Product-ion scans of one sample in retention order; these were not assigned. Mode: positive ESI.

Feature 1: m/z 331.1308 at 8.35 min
No. ProductMz abundance
1 83.099 49
2 174.961 519
3 177.097 41
4 181.038 61
5 203.126 58
6 227.099 72
7 231.089 279
8 252.964 215
9 255.004 167
10 271.166 112
11 275.056 1000
12 285.198 81
13 313.197 318

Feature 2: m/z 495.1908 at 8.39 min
No. ProductMz abundance
1 369.095 167
2 439.128 1000
3 477.105 55
4 495.194 184

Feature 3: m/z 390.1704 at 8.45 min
No. ProductMz abundance
1 256.155 72
2 325.237 128
3 327.025 51
4 329.389 92
5 330.195 158
6 332.221 90
7 333.184 239
8 334.188 531
9 335.183 668
10 344.864 61
11 345.847 65
12 348.360 56
13 349.047 71
14 354.269 82
15 358.077 60
16 362.290 66
17 372.164 1000
18 373.115 332

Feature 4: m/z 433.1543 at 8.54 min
No. ProductMz abundance
1 208.897 66
2 210.867 106
3 318.983 139
4 320.862 1000
5 322.838 615
6 377.036 281
7 388.174 47
8 415.228 55

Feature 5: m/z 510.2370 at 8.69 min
No. ProductMz abundance
1 331.130 364
2 369.182 79
3 377.090 176
4 387.192 704
5 409.117 166
6 433.153 1000
7 465.179 748

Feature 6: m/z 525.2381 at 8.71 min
No. ProductMz abundance
1 108.862 589
2 114.000 549
3 168.883 565
4 184.983 745
5 343.128 1000
6 355.928 852
7 407.169 573
8 450.923 664
9 469.895 727
10 481.046 530
11 498.421 768
12 501.669 601

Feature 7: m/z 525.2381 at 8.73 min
No. ProductMz abundance
1 367.727 68
2 385.051 65
3 409.079 68
4 419.193 75
5 422.100 53
6 437.318 63
7 463.164 67
8 465.114 362
9 466.080 109
10 467.119 187
11 480.385 168
12 484.040 56
13 489.076 87
14 495.687 56
15 507.220 867
16 508.346 216
17 516.652 1000
18 517.525 96

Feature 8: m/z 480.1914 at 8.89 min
No. ProductMz abundance
1 388.251 45
2 420.060 58
3 421.075 50
4 423.214 42
5 424.171 64
6 434.204 60
7 435.837 44
8 462.032 206
9 463.275 1000
10 471.840 168

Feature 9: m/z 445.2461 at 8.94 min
No. ProductMz abundance
1 245.073 84
2 283.246 53
3 325.341 103
4 356.997 85
5 361.185 48
6 365.329 51
7 371.230 170
8 383.197 70
9 385.288 208
10 387.289 227
11 401.086 123
12 404.387 91
13 409.424 67
14 415.252 79
15 417.075 78
16 427.144 289
17 428.283 218
18 429.088 1000

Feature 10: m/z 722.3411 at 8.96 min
No. ProductMz abundance
1 345.054 48
2 611.740 68
3 627.862 44
4 654.753 159
5 661.649 47
6 670.811 253
7 705.446 1000

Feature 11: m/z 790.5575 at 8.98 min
No. ProductMz abundance
1 441.288 42
2 539.451 40
3 547.468 59
4 591.444 137
5 604.936 49
6 605.658 902
7 630.223 44
8 705.569 42
9 729.638 104
10 749.222 52
11 772.592 155
12 773.556 1000
13 781.450 90
14 782.230 67

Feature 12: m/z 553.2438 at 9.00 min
No. ProductMz abundance
1 302.996 47
2 372.270 48
3 421.370 56
4 460.427 64
5 464.985 48
6 490.499 67
7 493.074 236
8 494.103 88
9 495.173 1000
10 497.696 46
11 509.028 68
12 510.157 107
13 517.145 47
14 534.700 260
15 535.359 278
16 536.290 279
17 543.880 106
18 545.053 270

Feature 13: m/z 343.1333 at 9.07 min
No. ProductMz abundance
1 104.976 366
2 221.031 226
3 222.994 1000
4 325.093 42

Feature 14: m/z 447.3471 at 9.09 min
No. ProductMz abundance
1 141.171 86
2 289.108 139
3 307.174 49
4 353.159 375
5 391.124 1000
6 392.174 42
7 429.182 101

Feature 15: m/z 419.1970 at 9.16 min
No. ProductMz abundance
1 149.050 146
2 167.177 53
3 275.076 1000
4 293.108 341
5 345.228 52
6 358.998 68
7 361.216 123
8 377.231 46
9 383.106 55
10 400.760 90
11 401.436 353
12 402.256 151
13 402.973 40
14 410.784 126

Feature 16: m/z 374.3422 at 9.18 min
No. ProductMz abundance
1 119.114 167
2 254.235 1000
3 255.259 324
4 256.305 77
5 293.284 44
6 298.114 50
7 314.152 82
8 318.272 78
9 333.111 70
10 338.751 44
11 339.399 66
12 356.133 314
13 357.258 632
14 358.172 64

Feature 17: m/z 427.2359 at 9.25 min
No. ProductMz abundance
1 128.923 140
2 269.158 1000
3 287.131 271
4 305.125 56
5 409.205 146
6 418.082 44

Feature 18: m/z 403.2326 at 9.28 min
No. ProductMz abundance
1 273.062 59
2 283.222 176
3 329.132 1000
4 343.108 52
5 347.155 58
6 361.306 114
7 385.214 236

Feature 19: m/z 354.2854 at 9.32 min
No. ProductMz abundance
1 103.049 995
2 175.059 1000
3 294.085 44
4 309.973 104
5 318.312 45
6 336.199 258
7 337.304 613

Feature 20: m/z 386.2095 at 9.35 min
No. ProductMz abundance
1 325.079 58
2 326.113 57
3 368.177 251
4 369.167 1000

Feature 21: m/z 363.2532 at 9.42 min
No. ProductMz abundance
1 99.053 247
2 148.948 153
3 195.072 84
4 247.053 1000
5 257.150 54
6 265.181 191
7 303.154 63
8 319.154 59
9 345.163 384
10 346.345 80

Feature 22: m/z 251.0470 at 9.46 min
No. ProductMz abundance
1 117.114 80
2 149.100 60
3 175.004 412
4 177.129 81
5 179.146 51
6 191.161 80
7 195.128 76
8 205.213 123
9 207.154 53
10 209.124 128
11 215.215 96
12 223.030 72
13 233.175 1000
14 234.134 56

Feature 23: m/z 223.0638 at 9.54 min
No. ProductMz abundance
1 95.086 37
2 105.034 671
3 107.086 40
4 109.101 38
5 121.102 46
6 135.117 34
7 145.065 85
8 163.112 33
9 163.148 35
10 164.958 93
11 196.966 62
12 205.101 66
13 205.122 34
14 205.159 35
15 205.195 44
16 207.032 801
17 209.011 526
18 223.063 1000

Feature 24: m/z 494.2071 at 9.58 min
No. ProductMz abundance
1 392.427 63
2 434.432 55
3 449.459 104
4 458.408 48
5 476.119 208
6 477.184 1000

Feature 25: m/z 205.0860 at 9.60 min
No. ProductMz abundance
1 121.138 197
2 123.138 125
3 146.919 137
4 149.169 688
5 159.193 171
6 161.120 338
7 163.063 530
8 164.004 442
9 169.915 51
10 177.109 256
11 187.152 1000
12 188.116 286
13 202.082 115

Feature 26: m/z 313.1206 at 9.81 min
No. ProductMz abundance
1 83.093 303
2 129.121 51
3 149.081 41
4 174.994 264
5 183.105 77
6 201.102 41
7 205.111 314
8 207.165 64
9 227.028 61
10 231.131 41
11 239.164 94
12 253.184 146
13 257.051 1000
14 271.251 67
15 295.200 183

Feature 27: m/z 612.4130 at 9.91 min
No. ProductMz abundance
1 355.088 72
2 357.085 151
3 595.327 234
4 603.907 1000

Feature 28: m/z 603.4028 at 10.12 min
No. ProductMz abundance
1 543.269 67
2 545.293 1000
3 568.289 89
4 585.204 97
5 586.329 183
6 594.634 122

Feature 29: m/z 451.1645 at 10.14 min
No. ProductMz abundance
1 331.109 52
2 387.195 659
3 395.069 1000
4 433.178 604

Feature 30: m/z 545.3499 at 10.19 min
No. ProductMz abundance
1 192.992 108
2 283.232 213
3 285.025 118
4 313.096 109
5 460.042 138
6 482.838 150
7 485.210 407
8 486.173 111
9 487.141 258
10 489.051 620
11 499.493 110
12 501.148 220
13 502.047 128
14 526.755 456
15 527.459 1000
16 528.228 466
17 529.259 127
18 536.726 505

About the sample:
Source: Homo sapiens
Instrument: LTQ Orbitrap Velos
Preparation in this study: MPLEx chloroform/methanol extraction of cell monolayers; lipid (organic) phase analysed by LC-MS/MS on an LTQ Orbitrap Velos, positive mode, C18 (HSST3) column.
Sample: time: 0 h; method: lipidomics LC-MS/MS, positive mode, C18 column, LTQ Orbitrap Velos; strain: Calu-3; extract: MPLEx chloroform/methanol, organic phase (lipids); material: cultured lung cells, lipid extract; treatment: pandemic H1N1 influenza virus (Cal04)
Title: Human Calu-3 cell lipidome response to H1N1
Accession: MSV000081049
